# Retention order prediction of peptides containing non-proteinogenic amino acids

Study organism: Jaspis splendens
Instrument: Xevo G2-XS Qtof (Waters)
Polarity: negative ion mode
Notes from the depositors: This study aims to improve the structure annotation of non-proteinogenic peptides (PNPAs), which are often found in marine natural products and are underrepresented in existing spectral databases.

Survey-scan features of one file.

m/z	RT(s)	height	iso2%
301.042	168	3.0e2	-
101.940	168	3.9e2	-
299.112	168	3.0e2	-
195.818	168	3.8e2	-
145.932	169	5.1e2	-
197.807	169	6.0e2	-
146.938	169	3.4e2	-
197.812	170	5.7e2	-
207.840	170	2.8e2	-
195.812	171	5.8e2	-
101.940	171	3.7e2	-
125.873	171	3.2e2	-
235.933	171	2.8e2	-
91.002	171	3.4e2	-
145.931	171	4.1e2	-
116.931	172	5.0e2	-
300.050	172	3.4e2	-
301.042	172	4.3e2	-
147.045	173	5.4e2	-
125.872	173	3.9e2	-
301.051	173	2.7e2	-
145.930	173	3.4e2	-
147.048	173	3.4e2	-
235.928	173	3.3e2	-
300.046	174	2.8e2	-
427.129	174	3.7e2	-
537.200	174	2.7e2	-
427.122	174	3.5e2	-
145.932	174	3.8e2	-
300.049	175	3.4e2	-
163.852	175	2.8e2	-
116.927	175	4.8e2	-
146.942	175	4.2e2	-
101.946	175	3.2e2	-
199.803	175	3.5e2	-
195.812	175	6.5e2	-
427.121	176	4.2e2	-
102.949	176	3.1e2	-
205.842	176	2.7e2	-
235.926	176	4.6e2	-
145.934	176	2.8e2	-
91.002	177	2.9e2	-
715.247	177	4.9e2	-
427.127	177	2.7e2	-
301.048	177	3.2e2	-
178.975	177	2.7e2	-
162.842	178	3.1e2	-
145.928	178	3.9e2	-
329.126	178	3.6e2	-
235.926	178	3.3e2	-
669.241	178	3.2e2	-
116.930	178	4.4e2	-
160.843	178	3.6e2	-
101.941	178	3.6e2	-
715.251	179	4.0e2	-
178.978	179	3.3e2	-
125.872	179	6.1e2	-
315.073	179	4.1e2	-
235.931	179	3.6e2	-
199.803	180	3.2e2	-
789.216	180	2.9e2	-
195.810	180	3.0e2	-
145.931	180	5.0e2	-
315.071	180	3.7e2	-
125.873	181	5.6e2	-
776.197	181	5.2e2	-
197.811	181	4.6e2	-
776.222	182	2.8e2	-
235.928	182	3.5e2	-
116.927	182	3.1e2	-
776.209	182	4.2e2	-
197.812	183	6.2e2	-
787.197	183	3.3e2	-
207.838	183	4.4e2	-
776.210	183	2.7e2	-
116.930	183	2.8e2	-
195.809	184	4.4e2	-
145.928	184	3.6e2	-
775.203	184	3.8e2	-
197.810	184	4.8e2	-
199.806	184	3.3e2	-
401.148	184	3.0e2	-
383.136	184	5.8e2	-
787.189	184	4.0e2	-
383.146	184	3.1e2	-
145.931	184	4.6e2	-
116.929	185	3.4e2	-
116.933	185	4.2e2	-
199.811	185	3.0e2	-
146.941	185	3.8e2	-
101.940	186	3.6e2	-
125.879	186	3.1e2	-
161.854	186	3.0e2	-
125.881	187	2.8e2	-
195.820	187	4.9e2	-
205.842	187	2.8e2	-
199.806	187	3.6e2	-
145.933	188	5.9e2	-
145.925	189	2.9e2	-
146.938	189	2.8e2	-
125.872	189	2.7e2	-
125.876	190	3.6e2	-
116.927	190	3.1e2	-
146.942	190	3.3e2	-
116.929	190	3.7e2	-
199.809	190	3.3e2	-
127.871	190	2.9e2	-
235.928	191	5.2e2	-
199.805	191	3.4e2	-
195.811	191	4.9e2	-
101.941	191	3.1e2	-
235.928	192	4.6e2	-
125.876	192	4.3e2	-
313.126	193	3.2e2	-
91.004	193	2.8e2	-
145.933	193	3.9e2	-
146.942	193	3.4e2	-
195.812	193	5.9e2	-
525.202	193	5.5e2	-
199.813	194	3.2e2	-
576.138	194	3.0e2	-
525.196	194	5.4e2	-
525.215	194	3.2e2	-
145.929	195	4.1e2	-
145.935	195	2.9e2	-
195.811	195	5.2e2	-
789.219	195	4.3e2	-
207.841	195	2.6e2	-
125.872	195	3.7e2	-
575.112	195	3.2e2	-
757.195	195	4.5e2	-
199.804	195	3.7e2	-
575.136	196	5.2e2	-
102.946	196	2.9e2	-
209.045	196	4.0e2	-
757.188	196	5.2e2	-
199.810	197	3.0e2	-
145.935	197	3.5e2	-
235.928	197	3.4e2	-
127.871	198	2.9e2	-
146.938	198	3.6e2	-
205.846	198	3.1e2	-
101.941	198	2.7e2	-
235.924	198	3.2e2	-
235.930	199	4.9e2	-
116.928	199	4.8e2	-
125.871	199	3.1e2	-
146.938	199	4.4e2	-
195.821	199	2.8e2	-
195.813	200	6.5e2	-
299.044	200	6.2e2	-
116.928	200	4.8e2	-
199.804	201	3.6e2	-
145.931	201	4.8e2	-
299.047	202	6.0e2	-
195.808	202	3.4e2	-
235.927	202	2.9e2	-
243.066	203	2.8e2	-
415.942	204	3.2e2	-
195.811	204	5.7e2	-
91.003	204	4.1e2	-
291.076	204	3.4e2	-
178.842	204	2.7e2	-
199.803	204	3.4e2	-
415.935	204	3.4e2	-
145.940	205	3.0e2	-
101.941	205	3.7e2	-
288.065	205	3.9e2	-
413.936	205	3.0e2	-
235.926	205	3.5e2	-
102.950	205	3.1e2	-
259.065	205	4.6e2	-
125.879	206	3.2e2	-
101.939	206	2.7e2	-
235.924	206	3.2e2	-
305.066	206	2.9e2	-
116.930	206	6.2e2	-
290.096	207	3.0e2	-
146.939	207	3.2e2	-
145.933	208	3.6e2	-
195.823	208	4.2e2	-
531.088	209	3.4e2	-
145.929	209	5.5e2	-
199.806	209	4.3e2	-
235.927	210	3.5e2	-
529.159	210	3.1e2	-
225.008	210	3.0e2	-
195.808	210	4.2e2	-
146.942	210	3.0e2	-
299.049	211	6.2e2	-
207.837	211	2.9e2	-
125.874	211	3.0e2	-
146.936	212	2.7e2	-
299.044	212	6.1e2	-
281.149	212	3.2e2	-
145.933	212	4.6e2	-
195.817	212	4.5e2	-
205.846	213	2.7e2	-
525.126	213	3.0e2	-
281.141	213	5.8e2	-
